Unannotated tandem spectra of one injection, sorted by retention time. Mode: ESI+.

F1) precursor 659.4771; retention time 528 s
strong (>30%): 117.093 447.304 175.137 389.260 563.390 505.345 621.434 313.206 331.214 233.180
medium (5-30%): 448.310 506.350 564.391 255.162

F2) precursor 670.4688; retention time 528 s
strong (>30%): 670.467
weak (<5%): 407.209 447.303 389.262 505.342 365.144 117.093 667.422 175.139 325.208 621.433 617.308 186.129 563.388

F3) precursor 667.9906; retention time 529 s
strong (>30%): 621.430 505.348 447.309 365.145 331.218 389.257 563.388 175.137 233.179 313.210 157.105 325.210 337.102 407.211

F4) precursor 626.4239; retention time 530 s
strong (>30%): 623.044 626.422
medium (5-30%): 624.048 541.020 622.036
weak (<5%): 623.390 603.422

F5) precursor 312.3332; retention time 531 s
strong (>30%): 312.333 149.063
medium (5-30%): 105.035 88.076
weak (<5%): 150.065

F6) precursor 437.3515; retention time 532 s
strong (>30%): 437.351
weak (<5%): 419.341 173.133 145.097 235.174

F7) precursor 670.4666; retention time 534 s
strong (>30%): 670.465
weak (<5%): 667.421 197.012 325.206 447.297 175.135 365.144 407.211 505.342 117.095 115.077 337.111 198.020 448.299

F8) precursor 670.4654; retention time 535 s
strong (>30%): 670.465
medium (5-30%): 667.412 365.145
weak (<5%): 668.420 668.452 197.008 325.204 668.945 215.031 187.025 667.101 115.077 407.211 667.485

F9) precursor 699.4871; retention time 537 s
strong (>30%): 699.488
weak (<5%): 563.387 337.110 679.478 117.092 447.300 696.448 389.257 175.137 311.300 390.272 697.433 157.105 186.127

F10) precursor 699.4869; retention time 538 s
strong (>30%): 699.487
weak (<5%): 175.137 447.301 389.257 505.343 621.420 233.178 337.109 117.094 313.207 563.377 679.471 157.109 622.442

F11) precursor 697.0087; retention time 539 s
strong (>30%): 447.305 389.257 175.136 331.214 186.127 505.339 117.093 621.431 679.467 506.344 233.180 563.389 695.486 693.470

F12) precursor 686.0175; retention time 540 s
strong (>30%): 505.343 447.299 117.092 389.259 563.384 175.137 621.426 115.076 679.471 233.181 313.206
medium (5-30%): 331.212 371.248 503.330

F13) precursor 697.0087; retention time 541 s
strong (>30%): 384.333 117.092 389.257 447.300 401.360 563.382 621.427 157.125 175.135 505.350 665.601 215.149
medium (5-30%): 679.474 694.457

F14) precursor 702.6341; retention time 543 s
strong (>30%): 699.487 699.988 384.333 700.490
medium (5-30%): 401.361 665.611 698.983 700.990 385.336 666.615 365.144
weak (<5%): 402.364 355.306

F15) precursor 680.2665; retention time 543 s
strong (>30%): 365.143 337.111
medium (5-30%): 366.147 677.456 338.117 117.093 677.955 108.087
weak (<5%): 157.124 115.076 175.135

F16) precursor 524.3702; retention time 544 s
strong (>30%): 524.369
medium (5-30%): 522.609

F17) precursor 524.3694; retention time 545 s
strong (>30%): 524.368
medium (5-30%): 522.606

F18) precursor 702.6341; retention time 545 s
strong (>30%): 699.486 699.987 700.490 384.334
medium (5-30%): 698.981 401.360 665.610 700.993 365.142 385.338
weak (<5%): 666.609

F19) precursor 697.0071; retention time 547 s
strong (>30%): 384.332 401.359
medium (5-30%): 665.609 389.255 186.129 505.341 337.110 695.486 115.078 385.339 693.460 447.306 695.440

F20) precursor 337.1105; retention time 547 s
strong (>30%): 337.110
medium (5-30%): 298.316
weak (<5%): 272.884

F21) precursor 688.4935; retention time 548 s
strong (>30%): 684.965 685.468
medium (5-30%): 685.965 115.078 447.296 117.092 387.243 389.263 445.283 561.363 505.345 684.460 621.429 175.136

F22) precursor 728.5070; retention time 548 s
strong (>30%): 728.507
medium (5-30%): 725.842 725.504
weak (<5%): 726.177 117.092 726.493 724.981 447.300 505.341 389.259 725.628 337.106 563.383 621.419

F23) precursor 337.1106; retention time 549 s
strong (>30%): 337.109
medium (5-30%): 298.317 135.119 149.131

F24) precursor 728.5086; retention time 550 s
strong (>30%): 728.508
weak (<5%): 725.842 726.173 725.494 447.300 117.092 724.975 389.260 726.505 175.135 563.385 621.435 622.438 233.177

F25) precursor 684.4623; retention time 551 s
strong (>30%): 684.462
medium (5-30%): 381.390 645.637 382.393 646.639 680.950 337.111 366.147 681.451
weak (<5%): 115.076 661.457 365.143 367.148 661.966

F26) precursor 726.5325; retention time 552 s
strong (>30%): 389.257 447.301 563.385 505.345 621.424 117.091 724.485 724.976 186.129 175.136 331.216 723.399 157.105 679.473

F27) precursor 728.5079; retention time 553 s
strong (>30%): 728.508
weak (<5%): 725.843 337.109 725.506 447.299 505.343 726.172 389.258 186.126 563.384 679.475 157.104 175.135 117.093

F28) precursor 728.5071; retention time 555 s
strong (>30%): 728.507
weak (<5%): 725.839 725.498 337.110 726.175 447.302 389.262 505.347 621.423 117.093 726.509 726.846 175.137 563.388

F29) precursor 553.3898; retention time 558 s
strong (>30%): 553.393
medium (5-30%): 550.635 551.638
weak (<5%): 551.376

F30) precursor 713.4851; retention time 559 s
strong (>30%): 713.483
medium (5-30%): 115.076 447.299 387.243
weak (<5%): 621.424 175.138 117.091 445.280 337.108 711.445 389.258 87.046 690.976 233.178

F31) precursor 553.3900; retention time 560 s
strong (>30%): 553.391
medium (5-30%): 550.635 551.646
weak (<5%): 551.305

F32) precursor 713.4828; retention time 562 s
strong (>30%): 713.483
medium (5-30%): 115.075
weak (<5%): 117.092 157.124 505.339 233.179 108.087 711.441 690.479 563.378 337.107 679.473 447.297 503.325

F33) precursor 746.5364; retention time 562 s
strong (>30%): 447.300 505.342 389.258 117.092 563.384 621.426 175.135 679.469 331.215 233.179 313.203 737.517
medium (5-30%): 186.129 157.106

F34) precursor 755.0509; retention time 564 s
strong (>30%): 505.340 389.259 447.300 679.472 117.092 563.383 621.423 331.218 737.512 175.135 233.179 561.371 215.149
medium (5-30%): 186.127

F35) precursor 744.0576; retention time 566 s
strong (>30%): 447.299 505.342 117.092 389.255 563.385 621.428 115.076 679.470 175.135 331.214 313.202 445.284 157.122 233.178

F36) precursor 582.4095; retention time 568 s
strong (>30%): 582.410
weak (<5%): 579.358 580.361 173.156

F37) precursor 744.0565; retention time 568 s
strong (>30%): 742.504 505.341 447.299 389.259 115.076 621.424
medium (5-30%): 563.385 175.135 679.466 445.284 117.092 737.506 387.241 503.326

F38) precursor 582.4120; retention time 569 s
strong (>30%): 582.410
weak (<5%): 579.362 558.022 580.361

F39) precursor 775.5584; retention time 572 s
strong (>30%): 447.299 117.092 505.340 389.255 175.135 621.426 563.386 679.472 737.515 331.215 186.128 233.178 506.345
medium (5-30%): 157.125

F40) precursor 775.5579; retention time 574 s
strong (>30%): 447.299 117.092 505.343 389.257 563.386 621.425 175.135 679.470 737.511 313.205 233.178 157.107 115.076
medium (5-30%): 331.215

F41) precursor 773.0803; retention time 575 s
strong (>30%): 447.299 505.342 389.257 621.427 563.384 117.092 679.469 175.136 737.513 233.178 157.107 115.076
medium (5-30%): 680.474 331.212

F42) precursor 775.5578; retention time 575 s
strong (>30%): 447.300 505.342 117.092 389.256 563.383 175.136 621.428 679.470 737.513 115.076 331.215 157.106
medium (5-30%): 186.126 233.177

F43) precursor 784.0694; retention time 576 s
strong (>30%): 447.299 563.382 389.257 505.338 175.136 117.093 621.425 679.463 737.505 157.106 99.080 331.214 738.526 157.124

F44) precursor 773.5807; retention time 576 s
strong (>30%): 447.299 505.341 117.092 563.384 389.256 621.427 679.469 175.135 737.511 115.076 186.126 233.179 331.214 157.106

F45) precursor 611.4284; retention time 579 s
strong (>30%): 611.431
weak (<5%): 423.370 173.154 419.654

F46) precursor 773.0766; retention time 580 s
strong (>30%): 771.525 447.300 505.340
medium (5-30%): 117.091 621.425 115.076 389.257 563.383 679.467 175.135 503.326 157.105 737.513 445.284

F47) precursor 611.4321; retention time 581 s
strong (>30%): 611.432
weak (<5%): 173.158

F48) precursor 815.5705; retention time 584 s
strong (>30%): 815.568
weak (<5%): 447.295 563.381 505.339 117.091 679.472 795.562 621.428 737.507 186.127 337.110 157.108 389.259 157.124

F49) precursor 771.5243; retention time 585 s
strong (>30%): 771.523
medium (5-30%): 389.257 117.092 679.472 505.348 447.302 563.385 115.078
weak (<5%): 387.241 503.328 337.114 561.378 445.287 233.179

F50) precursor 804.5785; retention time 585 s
strong (>30%): 447.297 505.342 117.092 389.257 563.382 679.467 175.135 621.424 737.508 186.126 795.548 157.106 448.303 313.203

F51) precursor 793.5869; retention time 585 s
strong (>30%): 175.135 117.092 108.087 233.178 137.107 115.076
medium (5-30%): 99.081 157.124 87.044 166.129 176.139 291.216 118.096 367.274

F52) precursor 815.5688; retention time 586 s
strong (>30%): 815.569
weak (<5%): 447.303 563.385 505.340 737.503 679.469 621.423 186.127 389.260 175.135 117.091 215.150 157.124 233.178

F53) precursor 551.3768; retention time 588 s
strong (>30%): 551.376
medium (5-30%): 249.066 232.120 203.093 174.072 307.111
weak (<5%): 481.230 261.141 505.344 175.071 365.153 204.088 209.038 234.115

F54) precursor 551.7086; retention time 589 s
strong (>30%): 551.710
medium (5-30%): 249.062 204.093 155.081 233.119 232.118 251.060 174.074 261.136
weak (<5%): 175.068 247.064 481.232

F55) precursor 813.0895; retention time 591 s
strong (>30%): 737.515 337.107 117.092 389.256 505.344 447.296 795.561 679.465 233.180 621.428 186.131 563.377 175.134 215.148

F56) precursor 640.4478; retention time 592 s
strong (>30%): 640.452
weak (<5%): 337.113 173.156 325.201

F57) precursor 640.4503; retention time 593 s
strong (>30%): 640.452
weak (<5%): 337.108 325.202

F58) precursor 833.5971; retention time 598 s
strong (>30%): 117.091 447.299 505.341 389.255 563.384 679.466 621.421 175.134 737.506 233.175 795.554 115.075 157.123 186.126

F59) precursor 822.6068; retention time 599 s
strong (>30%): 117.092 175.135 108.086 115.076 157.124 137.107 233.177 99.081
medium (5-30%): 87.044 291.219 166.130 425.313 483.357 367.272

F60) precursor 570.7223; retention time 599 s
strong (>30%): 570.722
medium (5-30%): 203.093
weak (<5%): 249.068 204.095 174.073 307.111 389.254 563.370 233.114 337.111 155.079 365.155 99.082 438.287

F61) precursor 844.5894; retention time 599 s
strong (>30%): 844.588
weak (<5%): 389.254 679.468 175.137 186.122 117.092 563.386 447.300 505.340 215.145 795.546 621.414 157.123 157.105

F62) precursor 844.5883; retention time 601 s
strong (>30%): 844.588
weak (<5%): 505.339 621.424 563.385 447.301 679.464 737.513 186.126 389.257 564.387 795.547 337.109 117.091 680.470

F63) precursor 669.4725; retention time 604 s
strong (>30%): 669.472
medium (5-30%): 667.415
weak (<5%): 325.201

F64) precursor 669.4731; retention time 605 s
strong (>30%): 669.472
medium (5-30%): 667.416
weak (<5%): 365.134 115.114 325.199

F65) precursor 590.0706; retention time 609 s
strong (>30%): 590.069
weak (<5%): 203.094 447.298 249.068 174.075 155.080 563.381 261.136 232.114 186.126 389.254 175.072 233.113 117.093

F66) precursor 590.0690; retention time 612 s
strong (>30%): 590.070
weak (<5%): 203.094 174.075 249.067 155.081 505.338 389.258 261.139 438.289 175.073 563.387 447.296 409.273 233.111

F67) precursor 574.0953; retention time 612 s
strong (>30%): 108.086 117.092 447.296 175.135 505.339 389.255 157.124 87.044 563.382 166.127 137.108 115.074 99.079
medium (5-30%): 233.174

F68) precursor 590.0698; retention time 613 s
strong (>30%): 590.070
weak (<5%): 174.074 232.115 203.093 505.335 389.250 563.386 261.137 249.061 99.080 117.092 87.044 447.298 503.319

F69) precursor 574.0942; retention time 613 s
strong (>30%): 447.299 108.086 389.256 117.092 505.338 175.135 157.123 563.382 87.043 137.108 233.177
medium (5-30%): 115.075 99.080 166.128

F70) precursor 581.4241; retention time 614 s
strong (>30%): 447.297 409.272 389.256 380.250 438.291 117.092 467.312 505.339 313.203 579.354 563.379 351.229 175.136 438.794

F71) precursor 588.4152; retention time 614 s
strong (>30%): 174.071 389.253 175.076 232.118 261.135 203.099 249.063 233.113
medium (5-30%): 204.094 155.078 447.299 423.186 539.281 505.339

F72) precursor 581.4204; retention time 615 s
strong (>30%): 447.297 389.253 409.271 438.290 380.249 467.313 351.228 505.339 117.092 496.330 438.791 331.214 579.357 313.202

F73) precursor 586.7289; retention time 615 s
strong (>30%): 174.073 389.255 447.298 203.094 232.117 117.091 448.296 249.065 175.136 467.814 155.079 505.343 331.215 438.796

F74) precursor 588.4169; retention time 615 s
strong (>30%): 174.074 203.096 261.138 232.119 117.094
medium (5-30%): 175.075 447.296 505.340 249.063 233.109 307.111 563.387 175.134 481.240

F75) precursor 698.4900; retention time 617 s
strong (>30%): 698.491
weak (<5%): 173.157 337.109

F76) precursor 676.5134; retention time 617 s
strong (>30%): 365.138 337.108
medium (5-30%): 366.144 117.092
weak (<5%): 338.112 175.133 288.885

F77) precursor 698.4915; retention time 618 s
strong (>30%): 698.492

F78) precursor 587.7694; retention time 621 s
strong (>30%): 117.091 175.136 115.076 87.043 157.126 99.080
medium (5-30%): 108.086 233.175 232.115 309.231 558.019 261.132 118.094 59.051

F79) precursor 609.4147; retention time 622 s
strong (>30%): 609.416
weak (<5%): 447.298 174.072 563.388 204.093 203.094 249.067 505.345 117.095 155.081 409.275 115.077 389.249 467.313

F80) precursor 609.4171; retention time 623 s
strong (>30%): 609.417
weak (<5%): 447.295 563.386 203.095 232.114 174.071 117.092 389.249 505.340 365.147 261.140 233.112 249.063 175.071

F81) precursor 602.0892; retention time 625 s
strong (>30%): 409.272 447.297 438.293 389.254 380.250 467.311 505.338 496.334 409.773 438.792 525.353 175.135 496.837 117.090

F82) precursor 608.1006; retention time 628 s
strong (>30%): 232.116 203.096 447.297 261.137 174.073 389.255 155.079 117.092 505.345 563.387 249.067 175.135 438.293 175.067

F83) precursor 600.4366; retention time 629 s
strong (>30%): 447.297 467.312 438.293 409.272 389.254 380.248 505.342 496.336 467.812 371.247 438.793 409.774 351.229 563.383

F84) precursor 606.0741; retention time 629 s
strong (>30%): 447.298 232.114 389.254 174.075 438.792 380.749 409.771 117.089 438.292 409.272 175.135 505.339 563.381 261.136

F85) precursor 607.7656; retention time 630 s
strong (>30%): 232.118 117.091 174.075 203.095 447.300 155.078 389.258 438.295 563.382 505.341 409.277 261.137 249.063 204.093

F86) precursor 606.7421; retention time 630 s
strong (>30%): 232.114 203.096 447.300 117.091 409.269 505.341 175.135 174.071 438.286 233.116 261.133 155.078 249.064 564.382

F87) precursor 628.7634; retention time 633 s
strong (>30%): 628.764
weak (<5%): 389.258 447.302 438.294 115.074 203.094 233.113 155.080 505.325 175.070 437.284 445.272 563.394 569.318

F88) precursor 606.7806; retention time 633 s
strong (>30%): 117.092 175.133 115.075 233.177 99.080 87.044 174.068 505.333
medium (5-30%): 157.126 409.269 203.095 447.289 156.081 563.374

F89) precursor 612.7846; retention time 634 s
strong (>30%): 609.751 609.416 610.085
medium (5-30%): 610.419 117.091 108.086 610.754 175.135 447.296 563.385 389.255 137.106 115.076 505.341

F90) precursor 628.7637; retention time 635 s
strong (>30%): 628.763
weak (<5%): 505.338 621.422 438.291 389.255 409.269 525.351 117.092 203.094 380.254 467.314 496.334 622.427 232.117

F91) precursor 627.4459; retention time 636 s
strong (>30%): 624.038 505.336 447.297
medium (5-30%): 232.112 203.094 438.289 174.072 409.271 380.249 563.380 351.229 467.312 389.258 155.082

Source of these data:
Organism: Homo sapiens
Mass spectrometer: maXis
Study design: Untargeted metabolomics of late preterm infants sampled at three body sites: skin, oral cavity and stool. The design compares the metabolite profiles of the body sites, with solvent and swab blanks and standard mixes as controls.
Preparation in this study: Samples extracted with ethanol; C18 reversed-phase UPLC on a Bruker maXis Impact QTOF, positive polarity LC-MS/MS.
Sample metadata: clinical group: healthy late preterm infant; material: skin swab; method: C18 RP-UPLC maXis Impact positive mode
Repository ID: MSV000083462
